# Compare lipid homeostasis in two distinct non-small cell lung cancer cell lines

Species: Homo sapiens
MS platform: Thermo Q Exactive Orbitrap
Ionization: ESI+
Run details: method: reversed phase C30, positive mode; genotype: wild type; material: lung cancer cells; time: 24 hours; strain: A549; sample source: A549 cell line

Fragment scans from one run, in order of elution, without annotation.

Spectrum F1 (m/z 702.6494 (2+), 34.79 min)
|m/z|height|
|---:|---:|
|105.0697|393|
|106.0729|61|
|117.0697|204|
|122.0965|65|
|131.0854|233|
|132.0886|62|
|145.1009|92|
|187.1481|42|
|355.2991|110|
|356.3015|129|
|358.3098|229|
|368.3015|52|
|375.3375|66|
|384.3256|738|
|385.3288|999|
|401.3519|365|
|402.3552|414|
|666.6047|97|

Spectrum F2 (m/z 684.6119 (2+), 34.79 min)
|m/z|height|
|---:|---:|
|100.1117|395|
|101.1153|228|
|105.0697|522|
|117.0697|206|
|131.0855|221|
|132.0363|86|
|145.1011|119|
|356.3010|179|
|365.3611|143|
|381.3844|164|
|382.3865|631|
|383.3896|559|
|384.3257|678|
|384.3910|243|
|385.3287|999|
|401.3516|243|
|402.3589|365|
|648.6365|642|

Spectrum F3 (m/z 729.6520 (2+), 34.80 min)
|m/z|height|
|---:|---:|
|105.0699|459|
|117.0698|228|
|131.0857|293|
|145.1010|156|
|178.5276|57|
|187.1480|77|
|355.2980|168|
|367.2986|54|
|370.4957|58|
|384.3259|999|
|385.3296|382|
|386.3398|215|
|401.3536|432|
|402.3531|130|
|412.3570|608|
|426.3967|54|
|429.3848|233|
|666.5980|95|

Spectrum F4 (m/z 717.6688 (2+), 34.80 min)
|m/z|height|
|---:|---:|
|105.0698|916|
|117.0698|157|
|122.0966|170|
|131.0854|208|
|145.1015|105|
|355.2979|114|
|372.3250|232|
|382.3092|208|
|384.3255|999|
|385.3290|312|
|386.3412|317|
|387.3441|361|
|399.3371|146|
|400.3194|124|
|401.3517|425|
|402.3555|117|
|404.3687|90|
|417.3489|288|

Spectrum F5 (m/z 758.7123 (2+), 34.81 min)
|m/z|height|
|---:|---:|
|58.0654|75|
|69.6815|56|
|74.0964|999|
|105.0699|380|
|120.8641|59|
|122.0959|77|
|131.0852|137|
|234.9579|63|
|355.2980|80|
|355.8482|74|
|355.8952|59|
|384.3260|610|
|386.3401|214|
|401.3526|382|
|412.3552|76|
|414.3725|865|
|431.3976|201|
|700.0313|85|

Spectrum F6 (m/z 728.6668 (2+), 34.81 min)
|m/z|height|
|---:|---:|
|91.9917|107|
|100.1121|53|
|105.0697|340|
|117.0697|162|
|131.0854|158|
|145.1011|56|
|355.2979|159|
|355.5574|51|
|365.3568|56|
|367.3000|79|
|382.3857|55|
|384.3255|999|
|386.3417|225|
|401.3526|562|
|403.3655|64|
|484.3712|56|
|647.6328|83|
|665.5972|141|

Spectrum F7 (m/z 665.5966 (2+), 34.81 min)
|m/z|height|
|---:|---:|
|55.0545|26|
|83.0854|38|
|95.0857|26|
|100.1120|870|
|117.1385|193|
|364.3566|236|
|366.3724|232|
|381.3831|981|
|383.3989|999|
|384.3260|58|
|647.6439|698|

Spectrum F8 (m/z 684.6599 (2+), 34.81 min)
|m/z|height|
|---:|---:|
|100.1118|459|
|101.1154|215|
|105.0697|471|
|117.0697|271|
|131.0855|293|
|356.3024|135|
|365.3566|117|
|381.3820|200|
|382.3849|505|
|383.3908|557|
|384.3262|767|
|384.3923|207|
|385.3294|999|
|386.3386|113|
|401.3519|219|
|402.3558|240|
|514.3313|120|
|648.6411|695|

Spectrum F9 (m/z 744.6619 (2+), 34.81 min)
|m/z|height|
|---:|---:|
|59.0605|82|
|60.0557|86|
|60.0808|89|
|105.0698|473|
|117.0695|88|
|122.0965|93|
|131.0855|146|
|355.2985|130|
|367.2974|63|
|382.3096|138|
|384.3252|829|
|386.3415|999|
|399.3366|109|
|400.3605|91|
|401.3514|409|
|403.3660|236|
|663.5758|81|
|667.6079|75|

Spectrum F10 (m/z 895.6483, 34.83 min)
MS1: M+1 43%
|m/z|height|
|---:|---:|
|91.9984|44|
|116.9679|420|
|152.9880|40|
|184.0869|36|
|195.0358|999|
|250.8129|44|
|251.7633|42|
|384.3259|46|
|519.3066|46|
|656.3037|53|

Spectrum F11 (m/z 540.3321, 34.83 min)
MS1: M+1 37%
|m/z|height|
|---:|---:|
|50.0547|427|
|75.9953|472|
|86.0162|432|
|87.9151|512|
|101.0597|999|
|147.0814|678|
|188.2298|533|
|215.1537|520|
|355.8805|618|
|484.1273|753|

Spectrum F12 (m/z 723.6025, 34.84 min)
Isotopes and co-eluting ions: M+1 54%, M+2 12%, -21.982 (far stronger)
|m/z|height|
|---:|---:|
|59.0493|11|
|63.8956|10|
|90.9135|12|
|91.9912|23|
|120.9190|16|
|137.0855|14|
|138.8389|11|
|142.8576|13|
|177.8696|14|
|218.7884|14|
|303.9825|16|
|359.2730|15|
|418.3209|14|
|484.2338|14|
|723.5993|999|

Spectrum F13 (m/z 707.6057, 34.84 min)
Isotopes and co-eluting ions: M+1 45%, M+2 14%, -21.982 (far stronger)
|m/z|height|
|---:|---:|
|91.9975|49|
|112.1433|41|
|173.8632|48|
|707.6045|999|

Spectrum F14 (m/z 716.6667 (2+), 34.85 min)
|m/z|height|
|---:|---:|
|105.0697|599|
|117.0697|84|
|122.0963|60|
|131.0848|66|
|224.7601|56|
|355.2966|67|
|358.3094|147|
|372.3272|78|
|384.3255|560|
|386.3414|999|
|387.3429|107|
|388.3476|64|
|401.3527|331|
|403.3684|200|
|437.8015|52|
|549.7402|51|
|586.7923|53|
|667.6138|101|

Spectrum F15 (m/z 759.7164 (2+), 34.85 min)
|m/z|height|
|---:|---:|
|58.0652|74|
|59.0606|999|
|60.1212|75|
|62.5860|72|
|74.0963|477|
|87.0479|84|
|105.0698|196|
|131.0847|103|
|167.8245|96|
|168.1665|96|
|234.6112|84|
|259.5061|91|
|384.3270|217|
|385.3261|253|
|401.3507|128|
|414.3710|289|
|415.3742|317|
|470.1057|92|

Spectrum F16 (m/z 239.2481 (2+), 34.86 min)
|m/z|height|
|---:|---:|
|50.0672|7|
|65.6620|9|
|71.5192|9|
|88.9815|9|
|89.0594|27|
|95.3279|9|
|108.2450|9|
|116.9679|20|
|133.0851|12|
|136.6799|10|
|157.1697|105|
|181.6507|10|
|208.1327|11|
|239.2477|999|

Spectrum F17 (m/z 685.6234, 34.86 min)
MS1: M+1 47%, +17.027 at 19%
|m/z|height|
|---:|---:|
|91.9904|999|
|136.0957|532|
|143.9893|593|
|220.7453|538|
|288.0230|607|
|322.7759|627|
|530.0206|654|

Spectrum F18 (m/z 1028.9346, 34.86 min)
|m/z|height|
|---:|---:|
|272.2241|914|
|355.7944|999|
|467.6887|919|
|701.3120|916|
|873.2177|897|
|891.1080|968|

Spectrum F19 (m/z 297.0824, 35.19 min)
|m/z|height|
|---:|---:|
|56.0206|123|
|91.0574|176|
|191.9832|182|
|243.1532|144|
|256.8045|147|
|279.2304|159|
|281.0504|419|
|283.0301|999|
|288.0198|143|

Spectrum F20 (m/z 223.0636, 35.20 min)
|m/z|height|
|---:|---:|
|57.0826|190|
|62.0260|229|
|72.9645|227|
|121.8740|255|
|171.8256|215|
|208.0276|259|
|223.0632|999|

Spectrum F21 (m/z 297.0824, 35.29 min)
|m/z|height|
|---:|---:|
|67.0603|67|
|91.0572|158|
|99.0648|69|
|160.9513|77|
|181.0821|86|
|225.0428|141|
|281.0498|411|
|283.0299|999|

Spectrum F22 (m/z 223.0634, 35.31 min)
|m/z|height|
|---:|---:|
|50.6593|97|
|69.7182|101|
|70.2032|109|
|80.2794|139|
|84.6032|116|
|86.5078|131|
|139.2895|126|
|153.1458|119|
|162.5494|140|
|177.5421|108|
|197.4394|124|
|207.0316|199|
|223.0623|999|

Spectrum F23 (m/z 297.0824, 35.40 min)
|m/z|height|
|---:|---:|
|73.0466|137|
|88.0034|38|
|91.0573|175|
|100.9515|41|
|173.8390|39|
|178.8622|43|
|225.0414|106|
|249.7348|43|
|265.0187|75|
|266.9976|138|
|268.1629|57|
|279.2313|64|
|281.0497|357|
|283.0296|999|

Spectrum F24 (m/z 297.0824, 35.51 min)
|m/z|height|
|---:|---:|
|72.0756|27|
|73.0468|75|
|89.9590|29|
|91.0572|167|
|107.1213|38|
|130.8625|28|
|225.0424|114|
|265.0192|96|
|266.9988|148|
|281.0503|448|
|282.9988|49|
|283.0300|999|

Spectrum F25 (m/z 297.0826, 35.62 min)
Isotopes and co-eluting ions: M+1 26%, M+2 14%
|m/z|height|
|---:|---:|
|73.0468|119|
|91.0574|171|
|120.8715|31|
|225.0426|127|
|230.7964|34|
|265.0193|99|
|266.9985|198|
|281.0500|472|
|283.0302|999|

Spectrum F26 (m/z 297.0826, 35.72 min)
|m/z|height|
|---:|---:|
|53.9077|20|
|72.0052|23|
|73.0468|103|
|77.0094|30|
|91.0575|193|
|225.0424|168|
|265.0195|75|
|266.9993|189|
|279.2315|38|
|281.0508|487|
|283.0303|999|
|287.8537|29|

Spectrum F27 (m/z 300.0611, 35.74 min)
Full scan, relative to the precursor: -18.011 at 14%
|m/z|height|
|---:|---:|
|52.4128|566|
|56.4152|388|
|60.3903|401|
|60.5208|399|
|72.6059|493|
|78.5861|483|
|94.5715|518|
|159.2524|583|
|161.5217|599|
|206.3503|638|
|286.0299|999|
|287.7637|610|

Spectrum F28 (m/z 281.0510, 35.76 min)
|m/z|height|
|---:|---:|
|63.9272|72|
|64.0546|83|
|73.0468|164|
|91.0575|212|
|94.9521|77|
|137.0822|253|
|161.0815|202|
|179.0923|461|
|221.1396|999|
|265.0244|140|
|266.9988|354|
|281.0504|661|

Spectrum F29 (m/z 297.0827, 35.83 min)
|m/z|height|
|---:|---:|
|73.0468|83|
|91.0574|155|
|113.0951|21|
|225.0419|127|
|265.0182|65|
|266.9988|135|
|281.0503|373|
|283.0301|999|

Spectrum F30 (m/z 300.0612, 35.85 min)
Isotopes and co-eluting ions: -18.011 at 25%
|m/z|height|
|---:|---:|
|60.0525|459|
|60.0662|441|
|243.9498|602|
|286.0273|824|
|300.0613|999|

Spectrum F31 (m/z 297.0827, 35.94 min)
|m/z|height|
|---:|---:|
|73.0467|108|
|91.0571|171|
|225.0426|114|
|227.0218|34|
|265.0193|80|
|266.9988|163|
|281.0503|434|
|282.9982|44|
|283.0300|999|

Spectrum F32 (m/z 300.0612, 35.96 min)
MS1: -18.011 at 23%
|m/z|height|
|---:|---:|
|121.1013|361|
|144.9123|365|
|286.0276|999|
|300.0614|519|

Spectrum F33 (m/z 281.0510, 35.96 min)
|m/z|height|
|---:|---:|
|69.0701|169|
|73.0468|226|
|91.0572|310|
|101.0563|100|
|137.0820|388|
|161.0825|274|
|179.0930|792|
|221.1395|999|
|265.0204|271|
|266.9982|705|
|281.0501|907|
